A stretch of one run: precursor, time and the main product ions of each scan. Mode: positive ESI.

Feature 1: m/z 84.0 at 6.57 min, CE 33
83.0,3.5
83.9,100.0

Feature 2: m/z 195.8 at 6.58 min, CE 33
163.1,8.5
163.8,100.0
177.2,1.2
178.0,1.4
181.2,1.0
181.9,5.0

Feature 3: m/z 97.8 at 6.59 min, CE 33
54.8,1.4
69.0,1.5
97.9,100.0

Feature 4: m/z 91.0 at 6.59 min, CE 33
89.9,100.0
90.8,21.3

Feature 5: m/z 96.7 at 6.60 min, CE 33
54.9,0.7
69.0,0.6
96.9,100.0

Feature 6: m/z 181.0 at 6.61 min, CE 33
132.0,3.5
133.0,62.9
134.0,100.0
135.0,21.4
136.0,1.3
149.0,12.0
160.9,2.3
161.9,4.8
163.0,27.1
164.1,2.6

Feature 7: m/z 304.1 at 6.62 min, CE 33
110.9,1.9
198.6,2.5
199.2,19.1
271.1,1.5
272.0,1.6
286.1,15.5
286.9,100.0

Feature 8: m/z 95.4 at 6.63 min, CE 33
66.9,100.0

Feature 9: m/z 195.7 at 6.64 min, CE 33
163.1,7.1
163.9,100.0
177.1,1.8
178.1,2.1
181.8,4.3

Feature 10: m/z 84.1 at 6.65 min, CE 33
83.9,100.0

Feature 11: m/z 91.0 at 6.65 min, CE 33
90.0,100.0
90.9,27.3

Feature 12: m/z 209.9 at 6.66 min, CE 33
133.9,2.5
135.0,3.3
135.9,1.2
162.9,1.7
163.9,6.6
175.1,1.2
178.0,100.0
191.0,3.6
192.3,3.8
193.1,12.9
195.6,6.1

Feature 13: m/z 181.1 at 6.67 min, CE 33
132.9,63.6
134.0,100.0
135.0,24.7
136.0,1.4
148.3,1.0
148.9,12.0
153.1,1.2
160.9,2.4
162.1,8.3
163.0,19.2
164.2,2.4

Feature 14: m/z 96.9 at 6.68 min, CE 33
54.9,1.4
68.9,1.7
96.9,100.0

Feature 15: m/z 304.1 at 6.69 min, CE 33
111.0,2.1
199.0,18.1
270.9,1.1
272.0,1.7
285.7,5.8
286.9,100.0

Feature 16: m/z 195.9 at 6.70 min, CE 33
163.8,100.0
177.1,1.5
178.0,1.5
181.6,4.5

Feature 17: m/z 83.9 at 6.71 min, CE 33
83.1,4.0
83.9,100.0

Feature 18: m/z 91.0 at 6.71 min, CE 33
73.0,2.4
90.9,100.0

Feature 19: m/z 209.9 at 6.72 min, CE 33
134.0,3.0
135.0,2.6
163.2,1.5
163.9,5.9
175.1,1.0
177.0,2.5
177.9,100.0
182.1,1.1
191.1,3.7
192.3,4.7
193.0,13.9
195.6,5.2

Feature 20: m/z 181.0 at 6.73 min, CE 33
132.4,11.8
133.1,56.7
134.0,100.0
134.9,18.7
149.1,11.1
152.1,1.1
161.0,2.9
162.1,6.2
163.0,25.2
164.1,2.6

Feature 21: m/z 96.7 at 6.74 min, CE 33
68.9,1.0
79.0,0.8
96.9,100.0

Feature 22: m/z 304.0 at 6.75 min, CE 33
111.1,2.2
199.1,17.9
272.0,1.2
285.6,3.7
286.8,100.0

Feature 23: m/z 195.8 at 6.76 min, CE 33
163.1,11.8
164.0,100.0
176.9,2.6
178.0,2.5
178.9,1.0
181.2,1.6
181.8,3.8

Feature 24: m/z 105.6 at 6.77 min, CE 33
59.1,1.5
60.0,2.5
72.9,30.9
73.9,3.4
76.8,3.1
86.9,13.5
87.9,16.5
88.9,18.4
89.9,1.5
91.1,1.8
105.8,100.0

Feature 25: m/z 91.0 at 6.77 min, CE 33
62.0,2.4
90.9,100.0

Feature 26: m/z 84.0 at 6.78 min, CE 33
83.0,4.5
83.8,100.0

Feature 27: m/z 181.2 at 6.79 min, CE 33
132.1,3.6
133.1,58.4
134.1,100.0
135.1,31.4
136.1,3.7
148.9,9.3
160.9,2.4
162.0,5.0
163.0,15.0
164.2,3.8

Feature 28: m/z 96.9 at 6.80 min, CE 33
54.9,0.9
68.7,1.5
78.9,1.1
96.9,100.0

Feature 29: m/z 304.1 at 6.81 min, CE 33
111.0,1.7
198.7,3.9
199.3,17.4
271.0,1.0
271.9,1.3
285.3,1.9
286.3,18.2
287.0,100.0

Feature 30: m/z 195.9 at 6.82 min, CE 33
163.2,17.0
163.9,100.0
177.1,3.4
178.0,4.4
179.1,2.1
181.7,5.0

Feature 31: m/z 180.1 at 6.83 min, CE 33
123.1,2.0
131.9,8.8
133.0,82.7
134.0,100.0
135.0,21.8
137.0,1.1
147.0,5.3
148.0,1.9
150.4,2.6
151.1,4.9
152.1,2.8
160.9,10.7
161.9,11.7
163.0,79.8
180.2,3.6

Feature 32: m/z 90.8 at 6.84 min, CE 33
73.0,3.7
90.9,100.0

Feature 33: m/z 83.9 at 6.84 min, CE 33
83.0,2.9
83.9,100.0

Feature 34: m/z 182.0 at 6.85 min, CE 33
133.0,48.0
134.0,100.0
135.0,39.9
136.1,5.1
148.9,4.1
160.9,1.7
161.9,2.8
163.0,4.3
164.0,5.3
165.0,1.6
180.1,1.3

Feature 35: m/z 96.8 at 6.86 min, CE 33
69.0,0.7
78.9,1.3
97.0,100.0

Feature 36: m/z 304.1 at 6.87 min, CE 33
111.1,1.5
199.0,17.0
271.9,1.1
285.5,3.0
286.8,100.0

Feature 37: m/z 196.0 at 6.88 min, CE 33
134.1,1.2
149.0,1.5
151.0,1.0
163.1,24.7
164.1,100.0
167.1,1.4
177.0,6.3
177.9,10.3
179.1,5.3
181.7,5.3

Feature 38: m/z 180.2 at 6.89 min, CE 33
122.9,2.0
132.0,6.8
132.9,75.7
134.0,100.0
135.0,22.9
136.0,1.4
137.1,1.1
146.7,4.0
147.9,1.2
150.9,3.7
152.0,1.8
160.9,7.2
162.0,9.7
163.0,67.5
180.2,2.6

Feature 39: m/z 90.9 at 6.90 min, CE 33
61.9,4.9
72.9,4.1
73.9,3.6
90.9,100.0

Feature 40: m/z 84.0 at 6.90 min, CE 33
83.8,100.0

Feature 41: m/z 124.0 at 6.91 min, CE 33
57.0,2.0
67.8,10.3
95.0,1.9
106.1,5.9
106.9,100.0
123.9,73.8

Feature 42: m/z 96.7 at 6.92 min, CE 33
69.0,0.6
78.8,1.8
96.9,100.0

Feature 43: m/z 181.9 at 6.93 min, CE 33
132.9,47.0
134.0,100.0
135.0,37.1
135.9,4.9
148.9,3.1
160.9,1.8
161.9,3.3
162.9,4.3
164.0,8.4
165.0,1.3
180.1,1.0

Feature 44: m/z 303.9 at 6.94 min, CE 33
111.0,2.8
199.1,23.3
257.1,1.1
272.0,1.9
286.0,12.1
286.9,100.0

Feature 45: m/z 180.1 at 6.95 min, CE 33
123.0,2.1
132.1,10.8
132.9,72.8
134.0,100.0
134.9,23.8
137.0,1.0
147.0,4.1
148.0,1.2
150.3,1.0
151.1,4.4
152.1,2.3
160.9,8.8
161.9,14.2
163.0,67.8
180.2,2.3

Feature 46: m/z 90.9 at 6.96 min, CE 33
71.9,2.3
72.9,2.3
73.9,2.0
90.9,100.0

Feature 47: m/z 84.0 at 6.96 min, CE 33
82.9,1.5
83.8,100.0

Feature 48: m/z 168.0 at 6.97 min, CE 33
60.8,1.1
82.9,1.1
83.8,10.3
84.9,4.4
102.1,1.3
106.9,1.5
109.0,1.3
112.0,1.3
118.0,1.2
120.0,1.3
121.0,23.5
122.0,15.1
123.0,7.6
124.1,2.0
125.0,1.6
131.3,3.5
132.0,3.7
133.0,1.1
134.8,10.9
136.0,3.2
136.9,1.4
139.0,14.0
139.9,31.7
141.0,1.7
148.9,28.0
149.9,100.0
151.1,56.4
167.9,6.0

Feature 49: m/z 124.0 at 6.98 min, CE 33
57.0,2.0
67.8,9.5
94.9,1.4
106.2,7.3
106.8,100.0
124.0,66.1

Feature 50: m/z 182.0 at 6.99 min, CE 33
133.0,45.4
134.1,100.0
135.1,38.1
136.1,4.8
148.8,1.5
161.1,2.4
162.1,3.4
163.2,6.2
163.9,7.2
165.0,1.8
180.0,1.1

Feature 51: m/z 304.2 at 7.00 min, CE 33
111.0,1.5
199.1,17.0
285.1,1.3
286.7,100.0

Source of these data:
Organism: Nicotiana tabacum
Sample: method: LC-MS positive ion mode, Thermo LTQ; strain: White Burley; material: leaf
Title: M-CMV infected Nicotiana tabacum
